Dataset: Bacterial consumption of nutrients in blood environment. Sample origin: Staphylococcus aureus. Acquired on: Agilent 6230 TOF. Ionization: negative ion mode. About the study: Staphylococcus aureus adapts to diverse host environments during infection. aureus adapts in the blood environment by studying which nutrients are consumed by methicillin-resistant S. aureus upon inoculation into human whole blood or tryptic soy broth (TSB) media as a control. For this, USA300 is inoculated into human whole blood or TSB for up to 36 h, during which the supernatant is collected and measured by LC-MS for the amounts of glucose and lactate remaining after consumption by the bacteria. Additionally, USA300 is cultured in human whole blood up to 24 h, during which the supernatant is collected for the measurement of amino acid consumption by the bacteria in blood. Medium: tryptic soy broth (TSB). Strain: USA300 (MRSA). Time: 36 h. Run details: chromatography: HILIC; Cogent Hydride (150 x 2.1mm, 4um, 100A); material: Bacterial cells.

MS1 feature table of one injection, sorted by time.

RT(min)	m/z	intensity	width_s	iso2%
5.41	962.827	2.1e4	16	-
5.41	1098.803	2.0e4	13	-
5.41	895.343	8.7e3	19	-
5.41	929.336	8.4e3	17	-
5.41	691.380	8.1e3	52	-
5.41	1065.309	8.0e3	14	-
5.41	1133.295	7.5e3	14	-
5.41	1099.304	7.5e3	14	-
5.41	963.329	7.5e3	16	-
5.41	1178.124	6.0e3	10	-
5.43	1132.796	3.3e4	14	-
5.43	1030.815	2.0e4	14	-
5.43	1166.791	2.0e4	13	-
5.43	759.368	9.2e3	48	-
5.43	1031.316	8.9e3	15	-
5.43	657.385	8.7e3	55	-
5.43	861.349	8.7e3	21	-
5.43	997.321	7.7e3	17	-
5.43	1087.472	5.8e3	10	-
5.44	753.855	7.4e3	15	-
5.44	1195.780	6.1e3	10	-
5.46	725.374	8.3e3	46	-
5.46	957.819	7.2e3	10	-
5.46	855.837	6.7e3	8	-
5.46	923.826	6.3e3	10	-
5.46	1093.797	5.9e3	9	-
5.46	1059.800	5.9e3	7	-
5.48	827.355	8.8e3	46	-
5.48	1161.785	6.2e3	10	-
5.48	1110.137	6.0e3	12	-
5.49	617.153	2.9e4	11	12
5.49	685.141	1.1e4	11	-
5.49	753.130	6.3e3	11	-
5.53	889.832	6.6e3	11	-
5.54	787.860	7.8e3	20	-
5.54	685.867	6.4e3	13	-
5.56	957.838	7.6e3	13	-
5.56	1195.320	7.6e3	17	-
5.58	111.858	6.6e3	12	-
5.58	1161.812	6.0e3	11	-
5.59	991.357	1.0e4	14	-
5.59	1161.326	8.7e3	15	-
5.59	617.877	7.4e3	66	-
5.59	923.847	6.6e3	9	-
5.59	889.852	6.5e3	9	-
5.61	889.376	1.1e4	15	-
5.61	1025.351	1.1e4	14	-
5.61	1059.345	1.0e4	15	-
5.61	1127.332	7.9e3	15	-
5.61	651.423	7.4e3	6	-
5.61	146.080	6.7e3	13	-
5.61	1025.836	6.4e3	6	-
5.61	685.881	6.1e3	6	-
5.63	1053.879	1.1e4	12	-
5.63	753.400	9.2e3	15	-
5.63	515.178	7.6e3	13	-
5.63	171.049	7.5e3	12	-
5.63	214.068	7.2e3	13	-
5.63	1059.823	6.5e3	13	-
5.63	651.419	5.8e3	16	-
5.64	849.916	1.7e4	12	-
5.64	821.390	1.3e4	13	-
5.64	855.382	1.1e4	13	-
5.64	719.406	1.1e4	13	-
5.64	685.412	9.6e3	13	-
5.64	447.190	9.1e3	12	-
5.64	240.928	8.1e3	15	-
5.64	308.915	6.9e3	23	-
5.64	1088.343	5.8e3	10	-
5.66	295.139	3.7e4	12	-
5.66	102.055	3.5e4	11	-
5.66	306.017	2.7e4	12	-
5.66	374.005	2.2e4	12	-
5.66	238.930	2.0e4	16	-
5.66	781.929	1.9e4	12	-
5.66	374.905	1.8e4	15	-
5.66	713.942	1.7e4	12	-
5.66	577.967	1.5e4	11	-
5.66	645.955	1.5e4	12	-
5.66	917.904	1.5e4	11	-
5.66	363.074	1.3e4	8	-
5.66	295.087	1.2e4	7	-
5.66	985.891	1.2e4	12	-
5.66	148.060	1.2e4	12	-
5.66	509.980	1.1e4	12	-
5.66	923.370	1.0e4	14	-
5.66	1121.867	9.8e3	12	-
5.66	1189.854	9.7e3	12	-
5.66	431.062	8.8e3	9	-
5.66	265.129	8.6e3	15	-
5.66	1093.339	8.4e3	16	-
5.66	420.136	6.2e3	7	-
5.68	306.918	2.0e4	15	-
5.68	441.992	1.8e4	11	-
5.68	787.394	1.2e4	14	-
5.68	1021.605	7.7e3	9	-
5.68	499.049	6.3e3	9	-
5.68	602.328	6.3e3	12	-
5.68	352.160	5.9e3	9	-
5.68	310.098	5.8e3	13	-
5.69	581.525	1.8e4	12	-
5.69	238.082	1.5e4	10	-
5.69	957.363	1.1e4	13	-
5.69	220.071	1.1e4	14	-
5.69	345.120	6.9e3	16	-
5.69	313.099	6.1e3	12	-
5.69	140.984	6.0e3	14	-
5.71	311.135	2.5e4	14	-
5.71	201.980	2.4e4	12	-
5.71	991.838	6.2e3	9	-
5.73	461.152	1.3e4	14	-
5.73	400.219	6.1e3	14	-
5.76	889.828	8.4e3	21	-
5.76	1025.814	7.7e3	5	-
5.78	855.834	8.5e3	28	-
5.78	1127.786	8.1e3	14	-
5.78	918.807	7.5e3	57	-
5.79	1093.793	7.7e3	17	-
5.79	1122.769	6.0e3	39	-
5.81	821.839	9.6e3	25	-
5.81	923.821	9.1e3	18	-
5.81	957.814	8.6e3	15	-
5.83	216.933	2.1e4	13	81
5.83	719.858	9.2e3	44	-
5.83	1161.780	7.4e3	15	-
5.84	753.852	9.3e3	40	-
5.84	787.846	9.2e3	35	-
5.84	1195.774	7.4e3	15	-
5.86	685.865	8.9e3	50	-
5.86	991.810	8.4e3	19	-
5.88	1025.803	9.1e3	13	-
5.89	1059.797	8.2e3	16	-
5.99	1086.331	7.1e3	23	-
5.99	1018.343	6.4e3	21	-
5.99	716.238	6.2e3	18	-
6.01	882.368	8.1e3	24	-
6.01	580.260	7.8e3	16	-
6.01	848.374	6.8e3	24	-
6.01	984.350	6.8e3	22	-
6.03	1052.337	6.5e3	23	-
6.03	950.357	6.1e3	24	-
6.03	619.306	6.0e3	21	-
6.04	435.187	2.1e4	19	-
6.04	780.387	7.9e3	23	-
6.04	1175.835	6.8e3	20	-
6.06	631.939	9.0e3	22	-
6.06	571.160	8.9e3	18	-
6.06	563.951	7.0e3	24	-
6.06	712.400	6.8e3	27	-
6.06	184.061	5.9e3	15	-
6.08	292.001	1.9e4	22	-
6.08	767.914	1.2e4	24	-
6.08	359.989	1.2e4	20	-
6.08	427.976	8.1e3	23	-
6.08	1039.863	7.8e3	19	-
6.08	306.155	7.0e3	22	-
6.08	916.362	6.6e3	25	-
6.09	503.171	2.4e4	17	-
6.09	551.318	1.2e4	20	-
6.09	903.888	1.1e4	22	-
6.09	835.901	1.1e4	22	-
6.09	549.171	7.6e3	17	-
6.09	814.382	7.1e3	27	-
6.09	746.393	7.1e3	25	-
6.11	572.189	8.8e3	9	-
6.11	1116.458	6.7e3	15	-
6.13	295.140	3.2e4	24	-
6.13	1138.438	1.3e4	14	28
6.14	88.040	4.0e4	20	-
6.14	199.068	4.0e4	17	-
6.14	699.926	1.2e4	23	-
6.14	186.037	1.1e4	20	-
6.14	118.050	1.0e4	20	-
6.14	345.121	1.0e4	28	-
6.14	335.045	1.0e4	18	-
6.14	140.985	1.0e4	30	-
6.14	1107.850	6.8e3	24	-
6.14	403.031	6.3e3	19	-
6.16	1037.998	6.7e3	35	-
6.16	89.027	6.0e3	24	-
6.18	102.956	3.8e4	71	-
6.18	267.069	8.6e3	15	-
6.18	971.876	8.4e3	20	-
6.18	1021.626	8.0e3	15	-
6.18	376.903	7.0e3	47	-
6.19	714.843	2.1e4	63	-
6.19	187.964	2.0e4	24	-
6.19	782.831	1.5e4	70	-
6.19	521.326	9.5e3	24	-
6.19	512.878	8.6e3	66	-
6.19	225.017	7.9e3	19	-
6.19	716.842	7.5e3	63	-
6.19	396.101	7.5e3	26	-
6.21	581.525	2.3e4	28	-
6.21	328.112	1.2e4	22	-
6.21	352.161	1.1e4	24	-
6.21	197.962	7.8e3	66	-
6.21	218.947	7.7e3	7	-
6.21	506.334	6.8e3	97	-
6.21	784.830	6.0e3	66	-
